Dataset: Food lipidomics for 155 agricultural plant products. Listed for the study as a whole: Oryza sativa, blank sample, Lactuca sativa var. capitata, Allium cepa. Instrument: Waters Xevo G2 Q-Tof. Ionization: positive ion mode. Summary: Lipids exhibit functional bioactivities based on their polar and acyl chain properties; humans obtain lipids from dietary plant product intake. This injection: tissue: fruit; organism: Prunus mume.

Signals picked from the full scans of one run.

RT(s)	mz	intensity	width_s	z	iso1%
43	268.1899	9.1e2	3	-	-
43	148.0336	3.4e2	1	-	-
44	469.3287	1.1e3	3	-	-
44	170.1307	9.5e2	3	-	-
44	305.9658	7.8e2	3	-	-
44	274.2764	3.3e2	2	-	-
44	683.9187	5.6e2	5	-	-
44	492.8914	4.4e2	3	-	-
44	652.3925	4.0e2	3	-	-
44	305.9710	7.6e2	3	-	-
44	182.9817	7.5e2	3	-	-
44	218.1514	4.8e2	1	-	-
44	227.0587	4.7e2	2	-	-
44	437.9676	3.4e2	2	-	-
45	171.1490	1.1e3	4	-	-
45	155.9736	9.3e2	5	-	-
45	488.3408	5.0e2	9	-	-
45	187.1482	3.7e2	2	-	-
45	149.9322	8.3e2	2	-	-
45	874.9301	3.6e2	2	-	-
46	438.9814	1.2e3	4	-	-
46	182.9884	7.8e2	5	-	-
46	506.3534	6.4e2	3	-	-
46	738.8399	3.4e2	1	-	-
46	437.9748	4.2e2	3	-	-
46	155.9772	7.3e2	4	-	-
46	149.9284	6.7e2	1	-	-
46	270.2078	4.4e2	3	-	-
46	522.3764	3.4e2	1	-	-
47	393.9836	1.0e3	4	-	-
47	227.0668	5.4e2	3	-	-
47	118.0872	4.3e2	2	-	-
47	651.3865	7.0e2	6	1	26
47	244.2632	3.9e2	3	-	-
47	583.2537	1.2e3	9	1	34
47	470.3388	4.7e2	2	-	-
48	190.9578	1.0e3	11	-	-
48	208.1363	4.5e2	2	-	-
48	157.0123	4.9e2	5	-	-
48	189.0794	4.9e2	2	-	-
49	267.0954	7.0e2	2	-	-
49	227.0635	7.4e2	2	-	-
49	170.1297	7.0e2	3	-	-
49	437.9694	3.8e2	3	-	-
50	188.9599	9.0e2	11	-	-
50	271.1564	6.1e2	3	-	-
50	230.2510	5.6e2	2	-	-
50	584.2518	4.7e2	2	-	-
50	139.0034	3.9e2	3	-	-
50	270.2035	3.9e2	3	-	-
50	487.3448	7.5e2	2	-	-
50	928.8483	6.8e2	2	-	-
50	206.0820	4.9e2	2	-	-
50	287.9789	4.6e2	4	-	-
51	242.9856	6.5e2	3	-	-
51	469.3232	5.8e2	2	-	-
51	488.3436	3.9e2	1	-	-
51	269.1982	8.7e2	2	-	-
51	438.9793	1.1e3	15	-	-
51	437.9765	4.8e2	2	-	-
51	267.1025	5.4e2	3	-	-
51	153.1316	3.3e2	1	-	-
52	199.1756	4.6e2	1	-	-
52	929.8635	4.4e2	2	-	-
52	683.9212	9.0e2	7	-	-
52	651.3995	3.6e2	4	-	-
52	242.9879	5.1e2	2	-	-
52	584.2599	4.2e2	2	-	-
53	155.9753	7.6e2	3	-	-
53	651.3659	5.4e2	2	-	-
53	454.3401	3.8e2	4	-	-
53	651.3811	4.8e2	3	-	-
53	144.9822	3.3e2	2	-	-
54	487.3368	8.9e2	2	-	-
54	305.9710	5.6e2	3	-	-
54	288.2765	5.2e2	3	-	-
54	129.1024	6.0e2	3	-	-
54	181.1199	3.4e2	1	-	-
54	171.1488	7.4e2	4	-	-
54	175.0233	8.3e2	6	-	-
54	703.3667	6.2e2	3	-	-
55	393.9813	6.8e2	3	-	-
55	149.0245	5.1e2	2	-	-
55	683.9078	4.7e2	5	-	-
55	165.0707	4.3e2	3	-	-
55	930.8728	4.2e2	2	-	-
55	407.3348	4.0e2	4	-	-
55	507.3938	7.0e2	3	-	-
55	171.1507	5.6e2	2	-	-
56	492.8938	4.6e2	2	-	-
56	409.0183	3.8e2	4	-	-
56	216.0238	3.7e2	5	-	-
56	175.0299	1.0e3	2	-	-
56	393.9864	7.7e2	4	-	-
56	684.9153	7.4e2	2	-	-
56	201.9544	5.0e2	2	-	-
57	287.9815	5.1e2	2	-	-
57	242.9824	5.0e2	4	-	-
57	507.3830	8.3e2	7	-	-
57	169.1345	5.4e2	1	-	-
57	157.0133	5.1e2	3	-	-
57	391.2847	4.7e2	1	-	-
57	294.2072	1.0e3	3	-	-
57	305.9670	4.7e2	2	-	-
58	490.3580	9.6e2	4	-	-
58	407.3257	5.8e2	5	-	-
58	129.0972	4.4e2	2	-	-
58	299.1694	3.6e2	3	-	-
58	199.1704	3.3e2	2	-	-
58	393.9766	7.2e2	2	-	-
58	437.9679	4.5e2	4	-	-
58	197.0029	8.5e2	4	-	-
58	437.9759	6.6e2	3	-	-
58	305.9704	4.3e2	2	-	-
59	182.9865	8.4e2	19	-	-
59	406.0865	5.0e2	2	-	-
59	195.1248	3.9e2	2	-	-
59	407.0819	5.5e2	2	-	-
59	221.1174	1.1e3	4	-	-
59	454.3293	1.0e3	2	-	-
59	425.3385	8.2e2	6	-	-
59	155.9732	7.3e2	3	-	-
59	277.1824	6.6e2	3	-	-
60	409.0196	4.0e2	2	-	-
60	435.3229	4.0e2	2	-	-
60	175.0961	3.5e2	2	-	-
60	426.3506	4.4e2	2	-	-
60	287.9809	4.2e2	3	-	-
60	410.0712	3.3e2	2	-	-
61	149.0250	3.9e2	6	-	-
61	472.3490	1.2e3	9	-	-
61	393.9803	7.9e2	2	-	-
61	175.0278	7.1e2	3	-	-
61	409.0149	3.5e2	2	-	-
62	735.2984	5.7e2	1	-	-
62	149.0296	4.4e2	3	-	-
63	408.0703	1.4e3	6	-	-
63	407.0690	4.0e2	5	-	-
63	175.0231	1.1e3	1	-	-
63	221.1185	9.4e2	3	-	-
63	197.0048	7.1e2	1	-	-
63	305.9685	6.9e2	2	-	-
63	156.1078	5.3e2	3	-	-
64	437.9729	6.3e2	3	-	-
64	199.1713	3.3e2	3	-	-
64	188.9597	8.3e2	9	-	-
64	170.1307	6.9e2	6	-	-
64	507.3999	3.9e2	2	-	-
64	144.9845	3.7e2	5	-	-
64	203.1072	3.5e2	3	-	-
65	147.9329	1.1e3	9	-	-
65	242.9854	4.9e2	2	-	-
65	492.9000	5.3e2	1	-	-
65	175.0251	7.8e2	8	-	-
65	287.9844	4.6e2	5	-	-
66	149.9329	1.1e3	3	-	-
66	489.3497	8.1e2	3	-	-
66	197.0006	8.7e2	3	-	-
66	471.3476	9.6e2	3	-	-
66	683.9047	5.3e2	4	-	-
66	227.2041	3.8e2	2	-	-
67	454.3490	4.9e2	3	1	29
67	171.1465	7.0e2	3	-	-
67	207.1581	4.3e2	3	-	-
67	504.3641	3.4e2	2	-	-
67	487.3385	1.1e3	3	-	-
67	149.0262	4.2e2	2	-	-
67	201.9553	3.6e2	2	-	-
67	639.9270	3.3e2	5	-	-
68	170.1346	7.6e2	3	-	-
68	197.0031	8.1e2	16	-	-
68	305.9661	4.7e2	3	-	-
68	170.1232	3.9e2	2	-	-
69	171.1505	9.4e2	11	-	-
69	262.9984	4.9e2	1	-	-
69	199.1714	4.8e2	7	-	-
69	157.0167	3.9e2	2	-	-
70	207.1609	3.4e2	4	-	-
70	170.1298	6.1e2	1	-	-
70	149.0285	5.7e2	2	-	-
70	141.9569	3.3e2	2	-	-
71	193.0371	1.1e3	3	-	-
71	437.9723	5.0e2	6	-	-
71	182.9901	4.6e2	2	-	-
71	190.9590	8.4e2	3	-	-
71	487.3361	8.1e2	5	-	-
71	488.3461	4.6e2	2	-	-
71	667.4116	4.0e2	2	-	-
72	930.8640	3.3e2	2	-	-
72	393.9833	7.4e2	11	-	-
72	684.9245	6.0e2	2	-	-
72	182.9878	5.1e2	5	-	-
72	683.9280	3.8e2	5	-	-
72	301.2208	3.3e2	2	-	-
72	616.1721	1.3e3	6	-	-
72	210.0634	9.5e2	3	-	-
72	683.9047	5.4e2	2	-	-
72	492.8979	3.4e2	2	-	-
72	299.2256	6.9e2	2	-	-
72	177.0548	4.5e2	1	-	-
73	487.3444	6.8e2	4	-	-
73	684.9130	5.8e2	5	-	-
73	305.9664	4.7e2	7	-	-
73	666.4028	1.1e3	8	-	-
73	637.4017	8.5e2	3	-	-
73	443.3477	4.7e2	3	-	-
74	521.3964	5.5e2	2	-	-
74	114.0927	3.4e2	2	-	-
75	437.9650	7.5e2	3	-	-
75	703.3821	6.1e2	3	-	-
75	667.4163	4.1e2	2	-	-
75	617.3761	3.5e2	4	-	-
75	666.3872	1.3e3	3	-	-
75	1105.5284	4.1e2	4	-	-
75	520.3990	1.3e3	6	-	-
75	438.9812	1.0e3	12	-	-
75	491.3560	5.8e2	4	-	-
75	443.3342	3.6e2	4	-	-
75	512.3434	3.6e2	5	-	-
76	275.2006	7.0e2	2	-	-
76	242.9868	6.0e2	5	-	-
76	305.9619	3.8e2	3	-	-
76	111.0943	3.3e2	3	-	-
76	455.3430	8.4e2	8	-	-
76	534.4115	5.9e2	4	-	-
76	200.2046	5.1e2	2	-	-
76	617.1782	5.1e2	8	1	34
76	287.9819	3.7e2	5	-	-
76	167.0371	3.7e2	5	-	-
77	209.0806	8.3e2	4	-	-
77	548.4386	5.9e2	4	1	25
77	317.2867	1.3e3	7	-	-
77	299.2248	9.2e2	4	-	-
77	511.3396	8.6e2	8	-	-
77	616.1987	5.7e2	3	-	-
77	520.3373	4.9e2	4	-	-
77	155.9768	4.4e2	4	-	-
77	617.3822	4.1e2	4	1	59
77	617.1667	3.8e2	4	-	-
78	507.3842	1.1e3	7	-	-
78	205.0878	1.1e3	5	-	-
78	188.9578	6.9e2	9	-	-
78	267.1757	4.6e2	7	-	-
78	265.1446	5.8e2	3	-	-
78	129.1060	5.1e2	2	-	-
78	175.0254	4.9e2	2	-	-
78	473.3574	4.9e2	3	-	-
79	190.9590	1.1e3	4	-	-
79	929.8980	7.1e2	2	-	-
79	272.2963	3.9e2	3	-	-
80	684.9276	4.3e2	5	-	-
80	128.1059	3.9e2	2	-	-
80	519.3260	1.1e3	7	-	-
80	170.1309	7.3e2	10	-	-
80	490.3713	7.1e2	2	-	-
80	144.9839	3.4e2	2	-	-
80	209.0749	3.3e2	2	-	-
81	197.0009	6.0e2	3	-	-
81	171.1380	3.6e2	2	-	-
81	182.9831	5.8e2	3	-	-
81	616.1539	5.0e2	4	-	-
81	492.8972	3.8e2	2	-	-
82	437.9719	5.7e2	5	-	-
83	210.0580	8.9e2	2	-	-
83	287.9773	3.8e2	2	-	-
83	683.9061	7.2e2	3	-	-
83	216.0203	3.8e2	3	-	-
83	316.3206	3.8e2	2	-	-
83	697.4478	3.4e2	2	-	-
84	647.3863	5.6e2	2	-	-
84	199.1677	4.1e2	3	-	-
84	175.0281	3.4e2	2	-	-
84	724.4861	3.4e2	2	-	-
84	617.1825	4.3e2	2	-	-
85	519.3203	1.1e3	6	-	-
85	425.3465	4.9e2	4	-	-
85	437.9703	3.4e2	4	-	-
85	437.3328	7.4e2	2	-	-
85	155.9768	5.1e2	3	-	-
85	520.3305	3.7e2	2	-	-
85	188.9569	9.3e2	9	-	-
85	196.9962	9.3e2	3	-	-
85	657.3655	6.7e2	2	-	-
85	647.3760	4.8e2	3	-	-
85	407.3299	1.3e3	7	1	32
85	476.2729	4.6e2	4	-	-
86	665.4188	1.2e3	4	-	-
86	436.3337	9.5e2	3	-	-
86	474.3693	6.6e2	4	-	-
86	175.0242	6.2e2	2	-	-
86	694.4555	5.0e2	4	-	-
86	207.1697	4.1e2	2	-	-
86	490.3935	4.3e2	5	-	-
87	456.3551	1.1e3	3	1	37
87	437.3389	8.9e2	5	-	-
87	472.3433	8.5e2	3	-	-
87	177.0565	6.6e2	3	-	-
87	443.3549	5.6e2	7	-	-
87	409.3510	4.7e2	6	1	31
87	393.9710	3.3e2	3	-	-
87	408.3179	6.2e2	3	-	-
87	391.2782	4.1e2	5	-	-
87	638.3907	3.6e2	2	-	-
88	313.2357	1.1e3	6	-	-
88	667.4289	7.5e2	5	-	-
88	443.3359	4.1e2	4	-	-
88	207.1731	4.0e2	4	-	-
88	147.0450	3.6e2	7	-	-
88	409.3126	1.3e3	4	1	27
88	277.2175	1.1e3	6	1	22
88	196.9999	7.4e2	6	-	-
88	474.3493	6.9e2	4	-	-
88	953.6965	6.5e2	3	-	-
88	295.2254	6.0e2	8	-	-
88	219.1754	3.8e2	11	-	-
89	128.1080	8.7e2	3	-	-
89	149.0225	8.3e2	7	-	-
89	407.3190	6.4e2	4	-	-
89	193.0370	6.3e2	5	-	-
89	316.2863	5.0e2	5	-	-
90	952.6703	1.1e3	3	-	-
90	618.3951	3.5e2	6	-	-
91	441.3707	4.4e2	4	-	-
92	171.1498	8.2e2	24	-	-
92	210.0613	7.5e2	8	-	-
92	616.1568	3.8e2	2	-	-
93	190.9575	7.9e2	14	-	-
93	199.1681	4.2e2	6	-	-
94	170.1305	9.1e2	4	-	-
94	409.0147	4.0e2	2	-	-
94	683.9220	3.6e2	3	-	-
94	437.9654	3.6e2	2	-	-
94	460.9420	3.8e2	2	-	-
94	301.2131	3.8e2	4	-	-
94	147.9354	5.3e2	2	-	-
94	635.3946	3.7e2	1	-	-
94	930.8483	3.3e2	5	-	-
95	157.0128	5.0e2	1	-	-
95	175.0239	5.1e2	3	-	-
96	583.4060	7.5e2	3	-	-
96	684.9296	6.1e2	3	-	-
96	170.1312	5.9e2	3	-	-
97	583.4180	6.9e2	4	-	-
97	182.9824	5.4e2	2	-	-
97	518.3193	3.4e2	2	-	-
97	391.2779	3.8e2	2	-	-
97	165.0677	3.8e2	2	-	-
97	171.1471	1.1e3	5	-	-
98	170.1277	7.7e2	6	-	-
98	474.3540	5.8e2	2	-	-
98	316.2778	4.8e2	1	-	-
98	129.0177	1.1e3	4	-	-
98	438.9829	1.1e3	2	-	-
98	619.3850	4.2e2	1	-	-
98	129.1039	3.7e2	3	-	-
98	188.9584	9.1e2	7	-	-
98	637.3992	3.7e2	3	-	-
99	190.9596	7.3e2	3	-	-
99	242.9814	4.0e2	2	-	-
99	149.0207	6.8e2	4	-	-
99	343.2969	5.9e2	2	-	-
99	306.0021	4.4e2	2	-	-
99	474.3765	3.8e2	2	-	-
100	403.2315	3.5e2	2	-	-
101	343.3038	1.0e3	2	-	-
101	683.9225	4.8e2	2	-	-
101	149.9313	1.1e3	8	-	-
101	147.0287	1.0e3	2	-	-
101	199.1619	8.7e2	1	-	-
101	504.4013	7.2e2	1	-	-
101	175.0227	5.1e2	4	-	-
102	303.3021	5.6e2	4	-	-
102	456.3562	9.0e2	6	-	-
102	190.9561	8.5e2	5	-	-
102	410.3473	7.5e2	3	-	-
102	272.2590	5.7e2	4	-	-
103	197.0032	6.3e2	3	-	-
103	409.3469	1.4e3	5	-	-
103	437.3392	1.2e3	5	-	-
103	171.1485	7.4e2	4	-	-
103	229.2364	6.4e2	2	-	-
103	687.3717	4.7e2	3	-	-
103	319.2986	6.7e2	1	-	-
103	205.1629	6.2e2	2	-	-
103	438.3497	6.2e2	4	-	-
103	193.0362	5.5e2	3	-	-
103	409.0095	4.0e2	3	-	-
103	207.1556	3.7e2	2	-	-
104	495.3464	7.3e2	3	-	-
104	210.0575	3.8e2	2	-	-
104	520.3371	1.2e3	3	1	41
104	303.3073	1.0e3	4	-	-
104	301.2948	8.0e2	2	-	-
104	538.3574	7.9e2	2	-	-
104	207.1710	6.4e2	2	-	-
104	438.3407	5.3e2	5	-	-
104	495.3394	1.1e3	2	-	-
104	171.1411	6.4e2	2	-	-
104	474.3658	1.4e3	6	-	-
104	649.4169	5.4e2	4	-	-
